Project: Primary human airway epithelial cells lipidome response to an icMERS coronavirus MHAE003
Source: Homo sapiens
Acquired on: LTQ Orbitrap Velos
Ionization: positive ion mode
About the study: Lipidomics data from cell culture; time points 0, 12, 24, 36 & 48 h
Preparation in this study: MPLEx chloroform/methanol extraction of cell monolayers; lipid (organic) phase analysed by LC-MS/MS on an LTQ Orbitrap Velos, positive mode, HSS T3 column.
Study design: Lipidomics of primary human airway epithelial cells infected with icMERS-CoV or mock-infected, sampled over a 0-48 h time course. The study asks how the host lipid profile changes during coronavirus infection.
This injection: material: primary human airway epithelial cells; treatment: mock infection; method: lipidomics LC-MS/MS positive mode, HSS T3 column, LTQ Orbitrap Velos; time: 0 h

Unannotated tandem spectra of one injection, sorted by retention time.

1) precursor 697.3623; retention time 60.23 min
305.285 18
323.327 100
340.025 31
566.750 3
678.779 4
679.818 23
680.448 50

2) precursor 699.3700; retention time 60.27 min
307.297 6
323.323 69
324.387 35
325.403 39
340.166 11
341.115 10
342.153 18
567.635 4
568.808 18
586.619 2
596.968 3
662.730 3
663.812 3
680.624 10
681.761 32
682.506 100

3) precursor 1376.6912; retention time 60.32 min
388.297 35
765.737 43
816.451 18
927.993 36
1009.901 84
1010.949 100
1040.211 10
1172.921 39
1174.011 50
1218.201 35
1317.332 19
1359.359 81

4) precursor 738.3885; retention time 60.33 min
95.086 2
120.966 3
164.007 5
264.267 3
266.283 100
267.287 90
268.290 11
292.297 3
293.303 3
294.316 2
421.286 2
495.260 4
551.325 4
607.380 2
695.496 3

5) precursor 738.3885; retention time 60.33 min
184.046 3
266.256 100
267.238 72
368.420 3
378.347 2
390.345 5
403.393 4
414.391 2
420.400 5
447.337 3
482.479 3
553.635 2
558.606 6
560.870 3
583.722 3
584.740 4
597.751 4
607.519 9
626.688 2
663.514 89
664.636 9
674.893 2
678.748 3
680.666 5
682.690 3
694.622 11
695.596 35
719.916 7
720.857 8

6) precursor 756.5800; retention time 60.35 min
266.311 3
267.317 3
364.316 75
365.299 100
366.271 50
367.010 3
391.351 24
392.331 46
393.350 36
394.296 4
615.644 19
737.776 2
738.680 37

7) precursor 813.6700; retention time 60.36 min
184.036 100
185.114 8
208.049 3
606.652 3
628.990 5
754.892 13
755.766 17
795.781 8

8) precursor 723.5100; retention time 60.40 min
184.051 36
185.049 10
186.054 7
205.109 4
354.408 7
484.402 3
533.499 14
577.371 7
579.536 6
581.681 4
597.654 3
598.608 5
599.629 9
607.530 3
608.641 4
611.663 6
622.786 4
625.672 4
633.245 4
636.706 3
649.643 5
662.887 9
663.684 50
664.639 100
665.637 10
666.695 8
667.564 82
668.195 3
678.087 5
679.631 13
680.547 6
687.857 4
691.491 3
704.726 26
705.679 41
706.727 7

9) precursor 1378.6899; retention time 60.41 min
976.781 22
1014.979 100
1177.067 23
1266.856 17
1303.422 44
1361.237 11

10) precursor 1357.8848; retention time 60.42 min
568.614 13
569.798 12
657.815 13
668.812 73
741.645 20
746.811 31
757.589 22
760.651 6
765.754 26
766.860 17
772.553 12
775.705 12
781.593 5
789.066 52
789.794 100
790.964 8
794.979 43
815.022 7
830.947 6
871.918 22
1058.214 7
1067.098 18
1068.075 9
1079.204 17
1155.054 35
1186.228 4
1298.684 4
1339.230 8
1340.171 29

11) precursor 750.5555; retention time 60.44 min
166.117 8
184.217 10
185.207 8
211.142 7
338.140 9
361.292 27
364.377 19
386.317 7
388.297 4
390.382 35
393.456 7
587.640 4
596.638 10
606.618 12
607.990 6
609.651 27
626.674 6
648.824 6
649.813 25
662.889 10
663.607 100
667.834 6
674.944 6
690.854 6
694.708 6
702.855 6
704.874 7
707.126 42
707.733 95
708.788 19
714.437 7
721.909 4
722.670 6
731.396 9
732.753 16
733.640 8

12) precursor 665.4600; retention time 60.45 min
264.268 2
282.277 5
300.289 2
439.201 3
440.205 10
441.209 10
495.263 15
496.267 75
497.270 100
551.328 4
552.330 46
553.333 98
608.394 7
609.394 33
665.451 4

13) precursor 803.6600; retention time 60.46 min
184.100 100
185.048 3
662.726 3
760.677 11
785.785 28

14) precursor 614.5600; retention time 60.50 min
95.086 5
268.301 9
269.303 10
296.331 15
297.333 19
324.362 10
325.365 15
409.461 6
413.421 5
427.432 7
437.489 6
441.448 6
445.286 12
446.289 22
454.459 5
455.463 22
456.468 7
469.480 10
483.496 12
497.511 20
498.516 10
501.348 27
502.351 100
511.526 19
512.527 9
525.542 21
526.545 10
539.559 26
540.560 11
553.575 16
554.577 8
558.415 12
567.589 13
568.594 7
595.620 18
596.625 7

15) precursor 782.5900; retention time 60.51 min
95.085 5
109.101 4
121.101 3
146.981 27
184.073 63
292.300 4
293.303 5
390.275 13
391.318 54
392.323 100
393.326 75
577.514 10
599.500 26
723.492 16
764.579 3

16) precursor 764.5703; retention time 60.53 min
184.122 100
185.112 41
185.973 10
244.245 5
292.357 15
296.351 5
423.474 5
425.516 4
462.027 6
526.507 4
561.701 4
579.603 52
584.814 10
586.853 4
602.856 4
607.643 5
609.504 7
616.692 5
623.811 90
639.820 5
663.624 15
664.584 10
665.669 51
667.087 11
701.729 5
705.394 9
706.884 14
708.869 10
720.703 5
721.769 41
729.728 8
730.714 4
734.674 6
745.907 9
746.845 13
747.915 9

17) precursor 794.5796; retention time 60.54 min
95.085 2
120.966 23
124.999 2
146.981 5
164.008 43
184.073 100
264.269 2
467.258 3
589.551 2
631.564 35
653.546 41
670.608 5
735.524 5
751.519 5

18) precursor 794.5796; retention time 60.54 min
184.110 10
609.659 3
614.723 3
631.708 3
653.668 65
670.771 7
671.724 8
734.797 4
735.665 27
751.620 100
776.846 4
778.053 3

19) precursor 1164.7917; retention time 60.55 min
282.289 37
311.279 12
357.250 12
461.536 15
508.558 8
544.563 16
548.684 28
553.541 21
564.029 8
569.701 40
574.357 20
596.932 23
598.021 9
613.673 11
678.455 34
690.726 10
726.542 11
755.699 22
762.793 10
770.760 25
782.002 26
826.640 14
867.972 23
908.987 30
924.809 16
930.962 54
981.890 13
984.715 36
1002.022 34
1051.281 29
1053.130 16
1071.064 33
1117.155 12
1132.916 43
1133.808 22
1146.948 100

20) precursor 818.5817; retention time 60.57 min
146.981 2
156.138 100
184.073 40
185.076 12
186.077 11

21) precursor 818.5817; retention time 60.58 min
184.019 7
186.088 2
607.440 2
631.802 2
632.848 7
633.738 100
663.546 41
759.756 13
760.729 3
775.675 6
800.893 2

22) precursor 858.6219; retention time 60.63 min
184.044 14
195.039 5
196.135 100
246.059 23
468.377 3
603.672 4
618.591 2
673.700 71
717.838 11
798.584 3
800.883 6
814.834 2
822.704 3
840.250 4
840.924 13

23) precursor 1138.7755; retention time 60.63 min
297.096 7
311.288 10
358.408 6
476.447 31
482.531 19
498.583 11
531.691 6
535.587 28
536.419 19
552.501 30
557.529 8
563.506 14
564.520 8
603.839 16
652.884 15
693.715 6
726.939 5
816.758 31
914.916 8
952.127 10
984.000 11
995.001 13
995.826 12
1026.411 28
1027.111 18
1032.061 15
1050.893 14
1061.845 21
1079.631 24
1103.106 10
1107.005 39
1120.958 100
1122.089 12

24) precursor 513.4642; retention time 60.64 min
145.047 3
173.090 19
201.110 100
217.145 5
219.140 8
243.281 2
457.361 6
478.580 2
495.526 13
496.540 7

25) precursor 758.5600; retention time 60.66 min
184.045 100
364.329 3
365.381 5
366.352 6
367.318 4
392.353 2
393.393 7
394.388 4
395.367 2
596.746 11
615.710 6
616.716 11
617.707 84
618.641 2
722.826 2
739.863 5
740.831 8

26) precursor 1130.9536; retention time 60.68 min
467.231 5
498.541 11
499.536 5
500.492 8
518.481 8
522.413 7
526.465 11
527.636 6
528.351 5
555.445 10
626.828 32
627.723 4
631.547 4
644.761 40
662.872 5
669.964 11
691.900 9
704.967 5
760.849 7
761.818 38
788.787 6
789.916 8
868.902 10
889.992 5
968.892 100
969.894 99
976.998 5
992.123 13
1014.987 9
1018.493 9
1019.149 37
1067.173 5
1069.951 12
1073.222 17
1094.933 5
1113.324 26

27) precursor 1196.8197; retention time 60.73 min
390.107 29
471.445 29
522.384 19
585.078 18
594.423 32
597.462 20
636.681 15
692.855 25
708.839 22
711.017 43
728.735 27
786.981 17
808.725 20
820.065 45
841.056 17
858.769 19
862.709 28
873.178 70
886.819 19
912.678 30
927.182 35
955.990 35
977.004 19
1007.910 30
1017.004 38
1034.235 19
1035.058 34
1042.168 25
1066.925 21
1070.903 23
1121.022 55
1136.997 40
1139.173 34
1164.711 41
1179.060 100
1179.690 15

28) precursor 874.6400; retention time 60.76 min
184.033 13
210.168 24
211.155 16
212.154 4
536.551 10
687.785 9
688.790 11
689.755 100
815.030 4
816.885 3
839.405 2
856.134 5
856.967 16
857.778 3

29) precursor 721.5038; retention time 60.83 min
166.121 4
184.100 100
185.134 8
367.440 3
371.150 23
550.530 2
575.789 2
579.770 22
580.742 11
606.743 4
634.628 2
662.779 3
663.827 4
664.593 3
665.666 6
678.836 3
685.932 2
702.875 11
703.928 15
704.745 4

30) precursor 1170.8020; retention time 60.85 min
285.340 9
299.271 9
307.327 8
483.350 11
523.537 13
524.527 9
556.468 12
570.486 19
576.709 13
587.598 14
588.951 10
595.878 11
603.777 9
604.776 10
626.829 15
636.697 15
648.888 14
663.389 13
665.836 9
684.945 22
774.710 19
786.746 23
808.750 9
810.884 17
828.068 11
874.983 10
914.807 11
971.825 9
985.797 12
1009.059 100
1059.152 26
1083.830 11
1125.065 8
1126.733 8
1151.328 17
1152.946 36

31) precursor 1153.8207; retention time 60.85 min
283.315 12
347.395 13
417.323 17
490.570 9
498.441 100
526.600 9
594.477 26
611.570 10
666.641 10
667.795 9
668.873 82
688.010 25
767.763 11
791.126 27
805.791 9
812.770 40
830.923 24
869.022 13
869.970 16
900.866 14
904.824 10
940.041 14
966.379 11
992.910 16
996.341 32
1009.370 12
1020.863 20
1026.868 16
1043.067 92
1082.620 11
1086.624 25
1097.889 16
1119.121 9
1119.841 13
1124.512 19
1137.175 52

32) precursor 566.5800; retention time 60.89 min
267.281 100
268.325 4
296.370 3
310.359 3
338.398 5
510.507 2
548.694 28
549.723 12

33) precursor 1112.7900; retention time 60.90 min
308.178 18
401.396 25
421.235 18
450.033 17
456.276 21
484.284 32
498.446 45
547.524 43
565.626 22
591.275 17
605.378 39
607.732 33
608.771 23
626.773 30
657.674 17
674.660 19
738.793 18
740.625 17
747.547 19
752.768 17
756.958 19
761.042 24
788.785 17
808.888 47
856.909 27
900.783 25
909.796 28
970.653 17
974.002 36
1001.017 100
1027.844 16
1053.050 46
1053.918 22
1055.102 51
1055.777 18
1095.170 78

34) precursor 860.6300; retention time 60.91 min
184.118 7
196.177 41
197.136 18
198.104 37
246.067 74
283.297 5
339.238 5
491.499 6
496.459 34
522.418 5
524.497 5
594.434 8
605.739 13
615.681 5
627.725 6
640.840 14
663.580 7
673.880 8
675.017 19
675.728 100
676.717 4
677.689 6
719.728 32
747.603 5
761.750 4
773.848 12
799.927 8
800.872 18
801.797 29
802.825 20
804.838 5
824.789 6
828.919 8
842.030 26
842.826 44
843.877 14

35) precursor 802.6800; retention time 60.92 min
184.044 62
412.387 6
493.372 3
511.387 3
617.710 5
640.724 100
659.773 2
661.690 20
662.435 2
679.800 7
759.669 90
784.880 7

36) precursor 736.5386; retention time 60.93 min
125.001 2
184.073 80
185.076 20
186.077 9
266.284 81
292.300 5
294.315 100
551.322 2

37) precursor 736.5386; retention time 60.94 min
184.041 57
185.019 20
266.284 64
294.339 100
295.242 4
437.502 3
439.474 3
448.433 5
465.529 3
568.691 3
575.655 5
582.723 3
589.767 4
595.712 3
603.689 4
607.464 3
611.733 5
612.681 7
637.796 4
638.738 5
662.811 13
663.591 71
664.657 18
675.869 15
676.808 12
677.816 5
678.891 13
679.772 4
680.780 5
693.748 4
701.043 4
701.797 9
704.858 3
717.905 21
718.840 30
719.684 12

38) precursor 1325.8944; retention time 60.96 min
309.283 59
508.869 74
571.397 10
583.028 40
588.734 57
641.639 32
699.688 27
718.780 41
731.809 62
739.620 53
741.531 52
751.536 25
752.434 25
760.711 31
788.827 9
809.783 23
940.128 11
945.033 70
969.144 36
1042.796 31
1187.265 17
1202.973 14
1208.573 58
1214.131 87
1254.702 100
1255.391 42
1264.041 13
1294.362 45
1308.519 31
1309.266 17

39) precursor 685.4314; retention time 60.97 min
266.295 7
267.331 2
429.097 4
430.127 5
553.769 2
567.748 3
568.807 3
610.586 4
611.629 2
622.904 3
627.643 5
628.601 24
629.686 9
648.794 10
649.762 7
666.745 100
667.761 57
668.818 3

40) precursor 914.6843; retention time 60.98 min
252.250 100
337.245 6
532.208 4
544.617 26
545.678 17
575.912 4
576.664 7
589.670 6
603.439 6
604.499 3
614.619 4
629.610 7
630.638 7
646.690 4
659.780 50
664.781 4
674.621 9
696.638 5
708.965 4
750.027 5
758.881 4
759.760 5
797.840 5
801.751 7
802.801 19
816.803 4
838.854 7
855.104 4
856.882 9
859.131 4
879.160 4
883.042 4
896.247 12
896.934 32
897.931 5
901.134 3
